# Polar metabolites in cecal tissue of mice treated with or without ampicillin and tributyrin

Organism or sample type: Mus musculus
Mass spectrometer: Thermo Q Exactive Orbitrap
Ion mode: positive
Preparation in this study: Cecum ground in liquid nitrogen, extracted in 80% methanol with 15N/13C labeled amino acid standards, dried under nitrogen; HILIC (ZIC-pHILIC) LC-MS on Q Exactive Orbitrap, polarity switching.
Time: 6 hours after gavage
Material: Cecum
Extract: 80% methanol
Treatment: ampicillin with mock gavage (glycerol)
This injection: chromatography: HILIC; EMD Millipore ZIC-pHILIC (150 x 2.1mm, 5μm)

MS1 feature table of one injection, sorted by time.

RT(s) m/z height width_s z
296 772.620 1.2e5 69 -
296 842.582 1.2e5 13 -
296 580.433 9.9e4 9 -
296 795.608 9.9e4 58 -
296 778.573 9.0e4 55 -
296 818.591 8.3e4 11 -
296 576.507 8.0e4 20 -
296 755.576 6.4e4 11 -
298 126.055 1.6e5 15 -
298 187.096 8.7e4 15 -
298 243.098 6.6e4 18 -
298 838.630 2.3e5 75 -
298 745.593 1.8e5 58 -
298 735.572 1.7e5 75 -
298 790.619 1.7e5 71 -
298 837.617 1.6e5 69 -
298 812.670 1.5e5 40 -
298 774.599 1.2e5 71 -
298 796.584 1.1e5 58 -
298 729.590 9.9e4 16 -
298 506.350 8.8e4 7 -
298 727.546 7.4e4 68 -
298 854.572 7.4e4 20 -
298 729.562 7.4e4 48 -
300 235.119 6.2e5 13 1
300 127.050 4.1e5 13 -
300 87.055 7.9e4 20 -
300 352.161 6.4e4 11 -
300 702.541 2.3e5 57 1
300 832.584 2.0e5 77 -
300 814.630 1.4e5 62 1
300 763.594 1.3e5 73 -
300 754.572 1.3e5 55 -
300 731.542 1.2e5 68 -
300 830.569 1.2e5 73 -
300 754.537 1.1e5 9 -
300 706.538 1.0e5 55 1
300 719.540 9.8e4 42 -
300 722.511 8.9e4 69 -
300 785.651 8.3e4 29 -
300 842.662 6.4e4 48 -
302 168.102 1.3e5 22 -
302 154.097 1.1e5 15 -
302 766.537 2.0e5 69 -
302 747.572 1.7e5 69 -
302 690.506 1.4e5 49 -
302 776.557 1.3e5 80 -
302 767.577 1.3e5 64 -
302 637.305 1.1e5 69 -
302 730.573 1.1e5 55 -
302 743.541 1.1e5 71 -
302 692.522 1.0e5 35 1
303 397.415 4.5e5 26 1
303 288.217 2.3e5 24 -
303 176.092 1.3e5 26 -
303 158.098 1.1e5 13 -
304 833.587 1.1e5 48 -
305 106.086 3.6e5 15 -
305 226.119 8.5e4 15 -
306 780.588 9.0e4 51 -
306 450.290 8.5e4 64 -
306 717.526 8.1e4 27 -
306 777.561 6.9e4 46 -
307 726.542 1.5e5 73 -
307 749.531 1.5e5 71 -
307 491.300 6.5e4 9 -
309 193.108 9.3e4 20 -
309 718.573 6.6e4 49 -
313 774.541 1.1e5 68 -
313 773.588 1.0e5 66 -
313 767.541 9.7e4 46 -
314 149.082 2.3e5 31 -
314 198.087 7.2e4 18 -
316 338.342 1.5e5 158 -
322 102.055 1.0e5 22 -
324 605.309 7.6e4 33 -
326 603.293 3.1e5 27 -
327 204.123 1.6e5 53 -
327 212.059 1.4e5 22 -
328 621.304 2.7e5 31 -
328 638.334 7.6e4 46 1
329 245.138 1.6e5 15 -
329 280.176 1.0e5 15 -
329 395.400 8.5e4 53 1
329 601.335 1.9e5 29 -
329 582.312 1.1e5 22 -
331 368.044 3.9e5 11 1
331 282.120 7.8e4 18 -
331 249.127 7.1e4 18 -
331 190.053 6.4e4 31 -
331 599.319 2.7e5 26 1
331 583.324 2.3e5 29 1
331 595.349 1.7e5 47 -
331 604.296 1.1e5 27 -
331 450.270 1.1e5 15 -
331 734.271 8.6e4 29 1
331 700.126 6.6e4 11 -
333 250.094 6.7e5 18 1
333 160.043 6.7e5 22 1
333 407.239 2.1e5 26 -
333 202.053 1.6e5 26 -
333 151.062 7.4e4 15 -
333 581.309 3.6e5 24 -
333 580.296 1.9e5 22 -
333 601.278 7.8e4 20 1
335 181.053 1.0e5 16 -
335 117.054 8.7e4 20 -
335 597.303 5.9e5 20 1
335 667.297 4.6e5 42 1
335 524.298 4.4e5 27 1
335 593.333 1.1e5 70 -
335 447.129 1.0e5 24 1
335 619.287 7.5e4 22 -
335 652.403 7.0e4 26 1
336 217.107 6.6e4 26 -
337 526.314 7.5e5 31 1
337 579.293 6.1e5 22 -
337 596.353 7.4e4 33 -
337 614.330 7.2e4 20 1
337 633.357 7.0e4 20 -
339 555.293 2.4e5 18 -
340 324.138 4.3e5 26 1
340 217.155 2.0e5 20 -
340 207.138 9.4e4 24 -
340 274.201 7.3e4 22 -
340 238.107 7.2e4 20 -
340 72.979 7.1e4 16 -
340 865.408 2.2e5 20 1
340 522.282 9.7e4 24 1
342 174.113 1.6e5 22 -
342 156.102 7.3e4 156 -
342 212.103 7.2e4 13 -
342 573.304 1.7e5 20 -
342 526.192 1.3e5 18 1
342 538.318 7.4e4 18 -
342 510.218 7.2e4 18 -
344 665.281 1.4e5 26 1
344 839.429 1.0e5 13 1
344 441.223 1.0e5 29 -
346 362.254 1.9e5 16 1
346 128.107 7.9e4 35 -
346 421.154 6.9e4 20 1
346 547.305 7.6e4 31 -
347 271.060 2.2e5 33 -
347 184.133 1.5e5 15 1
347 202.144 1.5e5 15 -
347 164.092 1.4e5 18 -
347 140.071 1.1e5 22 -
347 72.979 9.8e4 24 -
347 186.076 9.7e4 27 -
348 536.326 1.1e5 18 1
348 539.286 1.0e5 24 -
348 792.592 7.5e4 62 -
348 686.405 7.1e4 22 1
349 255.065 1.8e5 13 1
349 554.255 1.6e5 22 -
349 612.229 1.4e5 20 1
349 619.362 1.2e5 20 1
349 515.315 1.2e5 20 -
349 530.278 6.8e4 42 -
351 583.352 1.4e5 22 1
351 768.461 1.3e5 26 -
351 482.273 1.3e5 20 -
351 733.376 8.4e4 18 1
353 538.282 3.2e5 24 -
353 581.336 1.4e5 18 1
355 275.142 5.7e5 15 1
355 279.150 1.7e5 15 1
355 162.058 1.5e5 18 -
355 209.154 7.4e4 35 -
355 767.457 3.0e5 24 -
356 174.149 1.6e5 24 -
356 145.097 1.5e5 18 -
356 332.243 1.1e5 20 -
356 186.113 9.2e4 33 -
357 574.233 1.6e5 16 -
357 639.192 1.2e5 18 1
358 248.132 2.3e5 13 1
358 237.123 1.1e5 15 -
359 555.322 2.3e5 16 1
359 526.288 1.1e5 18 1
360 97.065 8.6e5 26 1
360 194.085 8.3e5 136 -
360 126.034 5.0e5 26 -
360 222.092 3.0e5 35 1
360 256.077 1.3e5 13 -
360 352.152 8.3e4 52 -
360 725.426 9.3e4 64 -
360 744.440 7.4e4 66 1
362 206.048 1.8e5 18 -
362 154.086 7.3e4 75 -
362 210.135 7.0e4 18 -
362 234.077 6.6e4 33 -
362 580.342 7.1e4 22 -
364 519.114 2.5e5 17 1
364 567.404 2.2e5 64 1
364 482.404 1.0e5 24 1
364 761.447 1.0e5 58 1
366 174.022 1.8e5 20 -
366 367.012 8.8e4 11 -
